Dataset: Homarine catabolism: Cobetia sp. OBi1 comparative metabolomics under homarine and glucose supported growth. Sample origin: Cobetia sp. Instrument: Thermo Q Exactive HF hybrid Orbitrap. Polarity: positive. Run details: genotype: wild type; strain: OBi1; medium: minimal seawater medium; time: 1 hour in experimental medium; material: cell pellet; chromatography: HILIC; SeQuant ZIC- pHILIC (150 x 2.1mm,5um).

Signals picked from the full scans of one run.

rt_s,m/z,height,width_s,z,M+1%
65,443.032,9.2e3,26,-,-
65,663.454,7.9e3,37,-,-
65,337.047,7.7e3,20,-,-
65,164.107,7.7e3,52,-,-
65,350.217,7.3e3,7,-,-
66,335.978,2.2e4,66,-,-
66,423.183,1.2e4,25,-,-
66,216.067,9.0e3,58,-,-
66,371.327,7.6e3,17,-,-
67,135.048,8.8e3,58,-,-
67,355.102,8.5e3,31,-,-
67,240.171,7.7e3,6,-,-
68,318.028,2.0e4,69,-,-
68,121.101,8.0e3,19,-,-
69,166.059,8.8e3,62,-,-
69,123.100,8.6e3,77,-,-
70,90.055,8.4e3,37,-,-
70,187.126,7.3e3,10,-,-
71,123.081,1.7e4,8,-,-
71,358.234,7.9e3,17,-,-
72,370.963,1.2e4,85,-,-
72,288.944,1.1e4,120,-,-
72,199.049,1.0e4,158,-,-
72,384.359,9.7e3,74,-,-
72,234.918,8.7e3,84,-,-
72,478.865,8.4e3,11,-,-
73,310.926,7.4e3,37,-,-
74,183.149,8.0e3,11,-,-
75,354.940,9.5e3,51,-,-
75,67.042,9.1e3,27,-,-
80,123.081,1.6e4,9,-,-
81,383.114,3.5e4,86,-,-
81,354.051,2.8e4,68,-,-
81,757.498,1.5e4,4,-,-
81,291.272,1.2e4,72,-,-
81,243.207,1.1e4,126,-,-
81,312.041,1.0e4,40,-,-
81,244.191,8.4e3,19,-,-
81,743.482,8.4e3,4,-,-
82,764.544,8.6e4,6,1,51
82,778.559,7.0e4,5,1,40
82,792.575,5.5e4,6,1,41
82,563.503,2.6e4,5,-,-
82,780.574,2.5e4,6,1,50
82,549.488,2.0e4,7,-,-
82,575.503,1.3e4,4,-,-
82,721.505,1.3e4,9,-,-
82,736.515,1.2e4,4,-,-
82,681.483,1.1e4,123,-,-
82,228.123,8.4e3,20,-,-
82,139.095,8.1e3,14,-,-
83,306.191,9.7e3,38,-,-
83,82.066,9.0e3,156,-,-
83,185.184,8.1e3,50,-,-
84,338.056,4.3e4,87,-,-
85,716.523,9.1e4,7,1,37
85,730.538,6.9e4,7,1,46
85,718.537,3.3e4,7,1,35
85,744.554,2.0e4,8,1,51
85,756.517,9.5e3,6,-,-
85,211.108,7.6e3,26,-,-
86,704.523,4.5e4,6,1,39
88,554.176,3.7e4,5,1,42
88,628.195,3.4e4,5,-,-
88,702.213,3.3e4,5,1,55
88,436.343,2.8e4,11,-,-
88,629.195,2.3e4,5,1,64
88,480.158,2.1e4,6,-,-
88,777.232,1.5e4,4,1,74
88,492.405,1.0e4,10,-,-
88,688.491,8.8e3,6,-,-
88,346.223,8.7e3,8,-,-
88,463.131,8.4e3,5,-,-
88,90.055,7.4e3,12,-,-
89,844.510,4.3e4,7,1,46
89,560.471,2.6e4,6,1,37
89,870.525,2.4e4,7,1,45
89,680.481,2.2e4,128,-,-
89,532.440,2.1e4,5,-,-
89,776.232,1.7e4,5,-,-
89,858.526,1.6e4,8,1,49
89,371.101,1.1e4,5,-,-
89,223.064,1.1e4,6,-,-
89,466.176,1.1e4,9,-,-
89,191.111,9.8e3,85,-,-
89,218.212,9.8e3,15,-,-
89,664.491,9.8e3,11,-,-
89,350.218,8.6e3,7,-,-
89,475.297,7.9e3,11,-,-
89,371.327,7.4e3,9,-,-
90,610.184,3.7e4,10,1,59
90,684.203,2.7e4,11,-,-
90,812.656,2.6e4,9,1,69
90,536.166,2.5e4,11,-,-
90,758.222,2.5e4,10,1,77
90,840.686,2.2e4,8,1,54
90,169.086,1.6e4,7,-,-
90,832.239,1.0e4,10,-,-
90,389.112,9.0e3,5,-,-
90,152.071,8.9e3,4,-,-
